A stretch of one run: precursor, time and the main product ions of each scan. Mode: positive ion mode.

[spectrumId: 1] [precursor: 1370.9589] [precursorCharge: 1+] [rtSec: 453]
No.	ProductMz	int
1	327.0784	8
2	383.1415	21
3	439.2031	53
4	440.2076	25
5	495.2654	100
6	496.2700	52
7	551.3293	41
8	552.3329	28
9	607.3904	57
10	608.3948	44
11	663.4546	71
12	664.4586	74
13	708.5073	5
14	709.5089	5

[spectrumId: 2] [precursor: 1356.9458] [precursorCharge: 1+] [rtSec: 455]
No.	ProductMz	int
1	286.2088	5
2	383.1386	15
3	439.2039	60
4	440.2068	23
5	443.7882	5
6	495.2649	100
7	496.2693	51
8	551.3295	43
9	552.3313	19
10	607.3917	49
11	608.3930	39
12	663.4561	75
13	664.4556	77
14	1021.8141	7

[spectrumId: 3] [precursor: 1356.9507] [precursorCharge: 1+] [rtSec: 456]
No.	ProductMz	int
1	113.8423	3
2	383.1405	19
3	439.2036	41
4	495.2660	100
5	514.3842	3
6	551.3298	55
7	607.3914	44
8	663.4545	87
9	1205.6798	3

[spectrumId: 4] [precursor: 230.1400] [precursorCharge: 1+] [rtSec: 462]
No.	ProductMz	int
1	107.0606	2
2	121.0758	1
3	124.0866	1
4	131.0606	1
5	148.0869	23
6	171.0927	1
7	172.0872	4
8	187.0977	1
9	188.1182	4
10	189.1140	9
11	190.1219	2
12	212.1177	1
13	213.1157	4
14	230.1418	100

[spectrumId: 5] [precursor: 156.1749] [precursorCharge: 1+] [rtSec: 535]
No.	ProductMz	int
1	83.0856	6
2	156.1749	100

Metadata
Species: Cucumis melo
Mass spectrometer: Q Exactive
Material: root
Treatment: uninoculated control
Project: bacterized plants
Accession: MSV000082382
